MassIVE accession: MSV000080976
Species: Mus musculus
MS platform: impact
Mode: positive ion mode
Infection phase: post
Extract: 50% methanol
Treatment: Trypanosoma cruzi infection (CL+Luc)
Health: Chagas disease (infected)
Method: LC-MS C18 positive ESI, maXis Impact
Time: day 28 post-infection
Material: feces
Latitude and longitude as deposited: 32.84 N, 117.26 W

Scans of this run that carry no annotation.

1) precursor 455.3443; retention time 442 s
mz|Rel. Int. %
95.093|12.1
115.042|100.0
121.106|14.0
151.082|9.8
202.125|12.1
203.147|10.2
363.288|32.6
453.295|16.9

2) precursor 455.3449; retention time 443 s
mz|Rel. Int. %
93.076|9.1
95.091|12.1
109.106|7.5
115.042|100.0
135.122|10.6
147.121|7.2
149.098|10.9
149.137|6.7
151.078|7.0
159.122|10.9
161.102|6.8
163.151|7.7
165.095|11.0
189.169|8.2
199.149|9.9
363.292|9.7
364.297|6.7
453.295|6.6

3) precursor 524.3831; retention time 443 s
mz|Rel. Int. %
86.103|5.4
104.112|21.7
125.005|6.0
131.075|4.0
184.077|100.0
185.080|5.8
341.307|6.3
489.328|3.7
506.356|4.1

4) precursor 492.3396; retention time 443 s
mz|Rel. Int. %
95.089|12.1
103.080|28.0
109.107|11.1
117.096|10.7
131.075|100.0
135.120|12.2
149.104|11.9
149.136|12.1
155.015|14.3
187.152|11.5
189.117|21.6
327.177|14.4
335.191|11.3
385.220|11.3
403.239|10.9
449.301|12.7
489.320|38.6
490.321|26.2

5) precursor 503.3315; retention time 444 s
mz|Rel. Int. %
131.075|23.4
179.150|7.4
230.120|6.0
467.315|100.0
467.810|61.4
468.315|20.3
468.813|4.6
500.381|26.9
501.317|12.9
501.384|23.8

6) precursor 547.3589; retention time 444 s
mz|Rel. Int. %
87.050|7.6
104.112|30.1
115.080|8.0
117.095|18.1
132.107|7.1
157.130|8.1
175.139|9.8
184.077|100.0
269.191|9.4
313.195|7.9
317.156|11.0
375.200|8.9
433.243|15.6
487.282|16.1
511.339|7.2
532.385|7.1
545.305|10.8
545.345|26.4

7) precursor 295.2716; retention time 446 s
mz|Rel. Int. %
79.061|12.0
81.075|19.9
93.076|10.1
95.091|21.6
97.033|18.0
109.070|13.8
109.106|15.2
121.107|14.0
123.085|13.0
125.065|12.8
133.107|10.3
151.117|9.9
211.173|22.0
223.172|16.6
225.188|100.0
226.192|13.2
239.203|26.3
253.220|14.5

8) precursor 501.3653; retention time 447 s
mz|Rel. Int. %
103.080|7.0
117.095|4.7
157.126|6.3
161.136|5.4
166.090|4.8
373.226|5.0
413.312|5.5
467.315|13.2
467.817|13.0
498.367|12.7
499.276|10.6
499.379|100.0

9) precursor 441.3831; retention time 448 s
mz|Rel. Int. %
95.090|54.6
107.090|48.9
109.106|43.7
121.106|49.1
133.106|56.2
135.121|66.7
147.122|57.2
149.137|55.0
161.137|73.2
163.152|100.0
175.152|56.1
177.167|42.4
189.168|57.8
201.168|38.3
203.183|82.2
215.183|62.1
229.198|62.5
423.363|56.2

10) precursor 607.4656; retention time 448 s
mz|Rel. Int. %
131.074|5.5
165.095|16.9
293.212|9.5
337.238|100.0
338.241|19.6
605.375|8.1
605.873|4.8

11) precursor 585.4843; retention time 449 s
mz|Rel. Int. %
95.091|8.7
109.106|10.9
121.106|7.4
123.122|7.1
131.076|7.1
135.121|9.0
137.137|7.1
147.121|6.3
217.199|7.5
235.208|7.9
253.220|8.5
261.224|25.9
279.235|100.0
280.239|18.5
297.245|22.1
567.460|7.5
583.360|16.8
583.860|7.3

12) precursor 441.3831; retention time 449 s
mz|Rel. Int. %
95.091|79.2
107.090|57.9
109.106|67.9
119.090|49.8
121.106|61.1
133.105|67.9
135.121|84.5
147.121|59.3
149.136|72.3
161.137|78.5
163.152|100.0
175.152|65.7
189.168|55.4
201.167|50.2
203.182|85.7
215.183|63.9
229.199|72.0
423.363|57.4

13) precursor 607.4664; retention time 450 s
mz|Rel. Int. %
117.095|4.9
131.075|4.7
165.094|18.3
177.133|4.0
293.211|9.6
306.079|4.3
337.237|100.0
338.241|26.5
605.387|12.9
605.876|6.7

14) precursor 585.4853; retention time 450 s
mz|Rel. Int. %
95.090|11.6
109.106|9.8
121.106|10.0
123.121|13.1
131.076|15.8
135.121|8.1
137.136|7.9
147.122|7.1
161.136|11.8
235.209|9.6
253.218|10.3
261.224|23.5
279.235|100.0
280.238|20.3
297.244|28.0
567.462|7.4
583.357|26.8
583.861|15.6

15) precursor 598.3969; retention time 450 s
mz|Rel. Int. %
103.043|38.6
117.096|100.0
131.075|28.0
137.110|23.0
157.123|22.5
175.137|65.8
233.179|28.5
279.235|44.7
313.204|26.3
361.184|22.2
389.255|22.5
419.229|22.2
477.273|26.1
562.370|53.3
562.870|60.5
563.373|28.5
569.380|51.0
569.882|29.9

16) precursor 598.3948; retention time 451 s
mz|Rel. Int. %
87.048|16.5
99.086|27.6
103.043|20.5
108.090|16.7
117.095|100.0
157.127|26.6
175.136|39.4
233.178|26.3
279.235|20.5
313.199|22.5
361.188|22.6
403.362|15.2
419.228|29.9
462.266|15.8
535.308|21.8
562.370|24.4
562.870|26.6
569.378|50.5

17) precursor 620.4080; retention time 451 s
mz|Rel. Int. %
87.049|19.6
103.045|28.1
117.094|58.4
131.072|19.3
165.095|36.3
175.137|42.8
233.178|21.9
313.202|22.2
321.242|67.2
322.272|20.6
393.973|27.5
405.214|24.0
477.991|45.0
540.005|100.0
558.019|36.4
584.383|27.8
591.393|25.9
617.427|22.0

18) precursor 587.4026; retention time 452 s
mz|Rel. Int. %
95.091|17.8
99.087|19.1
103.044|37.1
115.081|21.9
117.096|59.9
135.120|19.6
147.070|25.0
175.137|24.2
205.109|16.1
279.234|100.0
280.240|25.1
297.242|23.2
361.186|39.0
419.229|46.2
477.267|43.0
535.310|31.2
584.354|18.6
585.371|29.0

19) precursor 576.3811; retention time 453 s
mz|Rel. Int. %
87.050|25.1
99.085|34.2
103.045|40.7
117.096|100.0
157.129|32.1
175.134|33.2
276.067|32.8
313.209|24.4
317.157|29.4
375.203|35.4
433.247|41.6
491.277|44.5
540.355|24.0
540.853|23.7
547.369|43.4
547.868|41.7
549.319|35.0
573.346|36.8

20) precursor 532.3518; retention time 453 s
mz|Rel. Int. %
103.081|6.4
117.098|7.0
131.074|17.1
135.123|4.1
157.128|4.4
175.139|10.9
184.076|4.8
230.120|4.1
327.177|7.7
385.223|4.3
496.333|100.0
496.837|66.5
497.335|26.1
497.840|8.7
529.322|6.3
529.354|11.5
530.316|4.2
530.346|7.3

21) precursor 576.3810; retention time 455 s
mz|Rel. Int. %
99.084|46.4
103.044|97.3
117.097|61.7
131.079|68.9
161.083|47.8
175.138|80.6
219.214|41.0
269.258|38.3
331.216|35.2
389.247|34.7
433.246|37.4
519.293|40.1
540.360|73.0
547.358|49.6
547.871|95.6
573.372|100.0
574.349|50.9

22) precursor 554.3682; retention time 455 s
mz|Rel. Int. %
87.049|24.3
99.086|28.1
117.097|46.7
157.126|37.7
175.137|47.5
197.084|23.0
313.198|38.0
331.175|42.9
389.221|49.7
389.251|38.5
429.286|30.6
447.258|44.3
505.299|43.4
525.353|100.0
525.856|64.2
526.346|32.2
551.359|32.0
552.365|37.1

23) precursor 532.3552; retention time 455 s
mz|Rel. Int. %
87.050|16.1
99.088|13.4
104.113|12.5
117.094|23.0
131.074|13.7
157.125|15.7
175.139|15.7
184.076|18.4
189.126|10.4
233.182|10.5
237.152|10.8
496.330|100.0
496.830|47.0
497.333|35.8
529.351|15.6

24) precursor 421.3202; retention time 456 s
mz|Rel. Int. %
95.090|6.7
119.091|10.1
135.121|8.9
137.063|6.5
137.103|6.0
145.107|14.2
147.122|11.0
149.101|6.5
149.139|6.4
159.122|9.7
165.095|100.0
166.098|18.0
175.150|8.5
177.094|7.5
201.169|8.6
205.126|24.3
231.140|6.1
321.143|7.5

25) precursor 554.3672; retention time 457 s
mz|Rel. Int. %
115.076|14.5
117.062|17.4
117.094|43.1
133.090|18.0
145.090|23.4
157.109|15.4
175.136|19.1
255.161|13.6
313.277|14.9
331.176|33.6
389.215|40.2
390.217|17.1
447.254|32.5
487.330|13.6
505.294|29.7
525.353|100.0
525.858|37.4
526.362|33.6

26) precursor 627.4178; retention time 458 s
mz|Rel. Int. %
81.036|17.4
99.086|16.5
103.044|17.8
103.080|23.5
108.093|28.4
115.079|16.7
117.060|16.7
117.095|82.5
131.075|74.5
175.119|17.4
175.141|20.2
233.178|31.1
277.218|19.0
279.238|29.9
591.390|100.0
591.901|52.2
592.397|37.8
624.031|18.0

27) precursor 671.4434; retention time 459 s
mz|Rel. Int. %
87.050|22.2
99.086|23.2
103.045|19.7
108.091|22.9
115.080|31.0
117.096|100.0
133.091|21.0
157.106|19.2
157.128|32.0
175.137|58.3
233.177|30.1
291.221|23.1
313.200|20.9
333.155|20.9
389.254|29.1
623.371|31.3
642.433|20.5
642.933|23.9

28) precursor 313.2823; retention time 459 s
mz|Rel. Int. %
69.076|21.4
79.060|18.1
81.075|43.7
83.091|43.6
93.075|28.6
95.091|100.0
107.091|24.1
109.106|64.8
119.091|24.2
121.107|48.9
123.121|29.3
133.105|35.7
135.122|40.1
137.138|20.8
147.122|50.5
149.136|28.5
161.136|20.6
163.154|25.9

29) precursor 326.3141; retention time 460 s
mz|Rel. Int. %
62.069|9.8
69.075|8.9
79.058|7.6
81.074|11.5
83.091|23.9
93.075|15.8
95.091|36.7
97.106|25.7
98.065|8.8
107.091|13.1
109.106|22.3
121.105|23.2
123.119|11.4
135.122|25.4
149.137|18.1
308.299|100.0
309.285|69.9
310.291|10.9

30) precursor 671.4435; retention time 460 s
mz|Rel. Int. %
117.096|6.7
175.137|5.0
348.290|100.0
349.293|20.0

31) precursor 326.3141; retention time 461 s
mz|Rel. Int. %
62.067|11.5
67.060|7.5
69.076|12.8
81.076|16.8
83.091|24.2
93.074|15.3
95.090|36.4
97.106|17.0
107.091|17.8
109.106|14.4
121.106|27.9
135.121|38.1
149.137|10.0
247.244|7.1
265.255|7.0
308.297|100.0
309.284|60.2
310.281|9.1

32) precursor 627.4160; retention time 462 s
mz|Rel. Int. %
87.051|28.9
99.085|38.1
103.044|47.7
117.096|100.0
175.136|77.2
186.130|27.5
233.179|51.9
255.159|25.4
313.204|30.2
361.186|49.0
419.226|59.6
477.265|31.7
535.313|22.8
593.344|41.3
598.398|32.1
598.901|29.7
624.032|27.6
625.403|25.4

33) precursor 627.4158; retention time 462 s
mz|Rel. Int. %
99.084|20.7
103.045|39.0
108.092|26.9
117.096|100.0
157.108|21.4
157.126|32.3
175.138|74.9
186.128|22.1
233.179|45.3
313.198|33.4
361.189|29.1
419.228|55.9
477.268|42.6
535.311|27.4
593.347|45.2
598.397|38.4
598.900|35.5
624.040|21.4

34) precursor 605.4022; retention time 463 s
mz|Rel. Int. %
87.049|8.1
99.085|11.1
103.042|14.8
117.095|37.5
157.125|8.5
165.095|100.0
166.100|12.4
175.136|20.6
233.180|15.4
313.204|8.1
375.201|13.0
431.389|13.1
433.241|12.6
447.303|6.7
491.284|7.5
549.325|8.9
576.390|15.4
602.371|9.4

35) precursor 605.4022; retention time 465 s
mz|Rel. Int. %
99.087|22.3
103.043|17.8
108.092|22.3
117.095|44.2
165.095|100.0
175.137|37.0
214.052|20.8
313.198|27.6
375.199|15.6
389.253|29.3
433.242|17.9
491.288|23.6
549.333|19.7
569.375|17.9
576.385|20.1
576.884|24.5
602.380|15.8
603.401|14.8

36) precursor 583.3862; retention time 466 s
mz|Rel. Int. %
99.086|17.0
117.095|65.0
145.089|24.3
157.126|17.2
175.137|59.8
233.177|46.7
331.174|31.0
371.246|22.6
389.217|45.1
389.251|30.6
447.254|28.7
447.294|21.2
505.296|54.3
545.374|20.3
554.374|100.0
554.876|65.8
555.377|30.6
563.338|19.9

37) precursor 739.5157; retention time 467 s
mz|Rel. Int. %
86.102|76.3
99.086|6.6
116.075|54.5
117.095|14.1
120.086|60.2
121.090|6.5
175.138|8.3
233.168|23.7
261.163|20.3
263.143|100.0
264.147|14.2
346.278|19.6
364.286|17.6
459.360|75.9
460.363|29.9
477.371|13.4
737.489|77.9
737.989|58.2

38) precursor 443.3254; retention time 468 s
mz|Rel. Int. %
95.091|6.5
107.091|6.0
121.106|3.3
123.085|3.4
123.121|7.2
135.123|4.5
147.119|6.5
149.099|11.0
151.080|100.0
152.083|8.3
161.137|3.1
165.095|6.3
177.095|9.2
189.095|4.6
191.110|38.5
192.114|3.4
205.125|30.4

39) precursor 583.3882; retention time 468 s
mz|Rel. Int. %
87.050|16.7
117.059|25.7
117.095|88.2
157.108|21.8
175.137|32.3
255.162|20.1
301.159|31.0
331.179|25.1
331.209|15.8
339.295|29.9
389.219|37.0
389.254|29.0
390.224|15.8
447.258|32.3
505.295|45.1
554.375|100.0
554.874|42.9
563.343|30.6

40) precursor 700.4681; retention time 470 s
mz|Rel. Int. %
81.037|24.0
87.050|24.5
99.085|24.2
103.043|41.3
108.091|44.1
117.096|100.0
175.135|64.2
186.126|29.8
233.179|31.6
331.209|19.8
389.258|23.5
391.200|21.3
449.240|21.0
487.329|18.9
565.326|21.5
623.369|36.5
671.449|24.0
681.403|34.1

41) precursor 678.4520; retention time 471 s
mz|Rel. Int. %
87.050|34.9
99.086|35.6
103.044|40.5
108.091|22.3
115.082|31.3
117.096|100.0
133.088|23.6
157.107|44.5
157.127|71.9
175.138|57.4
233.176|29.0
313.201|31.9
389.254|23.4
405.217|19.6
447.294|22.2
579.329|20.6
637.380|21.5
675.418|26.5

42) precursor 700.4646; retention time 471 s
mz|Rel. Int. %
87.050|33.5
99.084|23.7
117.095|100.0
133.091|26.9
157.125|31.7
175.139|85.0
186.131|26.9
233.177|18.1
235.121|17.3
331.211|24.2
333.152|27.9
389.250|27.6
391.189|24.3
449.239|20.6
507.283|25.6
623.358|20.3
681.400|28.5
682.414|19.3

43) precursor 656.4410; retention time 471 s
mz|Rel. Int. %
87.049|37.2
99.086|31.0
103.045|61.0
108.091|53.0
117.096|100.0
157.108|23.8
157.128|36.5
175.136|55.2
186.128|46.8
233.179|38.7
313.203|24.9
389.256|26.9
419.228|37.2
477.270|26.3
593.352|48.8
627.425|30.7
651.386|37.2
653.391|24.9

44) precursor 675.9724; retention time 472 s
mz|Rel. Int. %
87.048|19.9
99.086|28.5
103.044|34.5
108.089|21.4
115.079|31.3
117.096|100.0
131.074|23.7
157.105|26.1
157.126|39.3
175.137|80.2
233.178|43.8
347.170|25.9
371.241|18.5
405.210|37.3
463.256|22.3
579.340|19.8
649.434|19.7
672.450|44.1

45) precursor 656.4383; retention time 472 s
mz|Rel. Int. %
87.049|56.7
99.085|56.9
108.091|35.2
117.096|100.0
147.069|38.0
157.108|56.5
157.124|47.1
175.136|92.0
233.180|52.7
313.201|43.9
331.212|31.9
361.189|40.3
419.231|39.5
477.274|59.2
593.355|67.9
627.420|43.3
627.920|42.5
651.398|54.5

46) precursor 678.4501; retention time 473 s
mz|Rel. Int. %
87.048|43.1
99.085|45.2
103.043|30.4
115.080|36.5
117.095|83.9
131.076|28.0
157.110|48.1
175.136|100.0
233.181|30.6
313.201|28.7
347.171|44.8
389.253|32.0
405.212|50.3
447.294|37.2
463.254|36.2
579.333|31.7
637.369|27.4
649.433|35.6

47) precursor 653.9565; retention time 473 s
mz|Rel. Int. %
103.045|42.6
108.091|46.3
117.096|100.0
147.070|33.1
157.126|36.8
175.138|85.6
186.128|41.2
233.179|43.4
313.203|24.9
389.249|35.0
419.229|34.8
477.266|32.4
535.310|31.4
593.348|45.0
627.420|32.4
627.925|22.6
650.438|31.0
651.392|30.1

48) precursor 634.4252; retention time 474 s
mz|Rel. Int. %
87.050|48.7
99.086|37.0
103.043|35.1
108.090|34.6
117.096|100.0
157.127|51.8
175.137|69.7
233.178|28.8
337.240|20.1
375.205|39.5
389.251|42.6
433.244|36.3
491.287|31.1
549.318|20.8
605.407|78.2
605.908|28.0
607.372|23.6
631.462|36.6

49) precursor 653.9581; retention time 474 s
mz|Rel. Int. %
87.050|25.1
103.044|35.8
108.093|26.5
117.096|66.3
175.136|63.7
186.128|28.1
233.181|36.2
313.202|30.1
361.185|40.9
389.255|26.8
419.229|47.3
477.265|35.8
535.309|27.1
627.419|24.6
627.917|31.7
650.439|100.0
650.926|24.9
651.392|26.9

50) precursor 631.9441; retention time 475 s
mz|Rel. Int. %
87.050|30.3
103.044|50.3
108.090|44.6
115.078|33.6
117.096|100.0
137.112|27.9
157.113|43.2
175.136|73.2
186.129|43.0
219.127|27.9
375.200|61.6
389.253|34.9
433.242|41.7
491.279|33.6
605.406|28.1
605.910|30.8
628.422|43.7
628.930|31.6

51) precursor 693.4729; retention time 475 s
mz|Rel. Int. %
117.096|90.0
131.076|100.0
133.087|30.1
157.106|30.4
175.138|58.7
177.121|23.7
233.176|42.6
282.278|43.9
313.198|39.3
389.252|42.1
447.298|33.2
551.341|37.0
609.384|34.2
656.426|48.5
656.924|33.4
667.423|46.5
690.429|25.0
691.462|84.2

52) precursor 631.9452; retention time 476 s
mz|Rel. Int. %
87.048|31.9
99.085|43.8
103.045|66.8
108.089|40.4
117.096|100.0
157.125|34.6
175.137|81.5
233.178|33.0
255.157|27.0
375.197|51.8
389.255|39.1
433.244|59.1
491.285|44.8
549.326|41.3
605.408|52.9
607.372|37.3
628.421|70.5
628.923|35.2

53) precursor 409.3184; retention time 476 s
mz|Rel. Int. %
95.092|4.3
107.088|5.6
109.107|7.2
113.005|12.1
123.084|6.5
133.107|4.4
135.122|4.5
149.101|7.5
151.079|100.0
152.088|8.9
161.136|4.6
169.030|17.0
189.134|3.9
191.110|20.7
203.182|6.8
205.126|9.3

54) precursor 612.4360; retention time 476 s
mz|Rel. Int. %
87.048|45.3
99.087|24.9
108.091|46.1
115.079|34.3
117.096|100.0
131.073|34.3
149.136|21.7
157.127|49.9
175.137|72.6
233.174|24.7
234.182|21.2
261.223|21.4
279.232|35.1
313.202|21.2
447.261|24.7
583.398|55.8
609.344|55.8
610.351|38.3

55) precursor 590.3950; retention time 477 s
mz|Rel. Int. %
87.050|22.0
99.085|22.9
115.082|24.5
117.095|42.1
131.073|22.9
157.126|22.9
175.138|20.4
301.158|15.0
319.198|13.8
389.253|18.4
533.020|18.6
554.375|100.0
554.875|98.2
555.381|23.7
587.403|24.8
588.395|16.3

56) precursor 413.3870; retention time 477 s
mz|Rel. Int. %
105.076|3.3
113.003|3.6
149.100|100.0
150.103|10.9
151.079|9.9
174.107|4.2
175.116|10.3
189.100|3.5
189.131|58.1
190.133|6.2
191.110|4.1
203.142|3.2

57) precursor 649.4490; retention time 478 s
mz|Rel. Int. %
99.085|26.5
117.096|82.0
131.075|35.5
133.090|17.3
175.135|46.8
180.102|17.1
186.128|20.7
343.195|37.2
361.213|24.8
405.245|23.8
579.364|19.4
612.406|45.7
612.909|25.1
637.415|16.3
645.892|16.3
646.416|20.0
647.364|21.3
647.436|100.0

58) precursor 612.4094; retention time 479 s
mz|Rel. Int. %
99.087|30.9
117.060|44.3
117.095|81.3
175.136|87.8
186.126|34.4
233.178|28.8
279.234|70.7
313.201|30.5
371.235|28.6
389.218|50.8
389.249|54.6
447.259|60.0
505.292|52.9
563.356|39.6
583.398|100.0
583.905|69.1
609.349|30.5
610.346|32.8

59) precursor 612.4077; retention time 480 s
mz|Rel. Int. %
87.048|26.7
99.086|41.3
117.058|30.8
117.094|72.3
157.128|30.2
175.139|67.1
233.181|40.9
279.232|50.2
313.201|30.4
331.175|30.6
331.213|35.7
389.216|63.2
447.258|68.6
563.358|32.2
583.398|100.0
583.899|79.7
584.404|32.2
609.340|47.9

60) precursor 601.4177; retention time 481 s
mz|Rel. Int. %
87.050|6.7
99.086|6.6
108.091|7.8
115.081|8.8
117.059|16.4
117.095|9.6
140.072|11.7
175.137|12.1
319.194|25.5
325.215|25.3
337.209|100.0
338.213|14.7
355.219|11.5
389.217|17.8
447.260|15.6
505.300|16.8
563.336|12.2
599.411|7.4
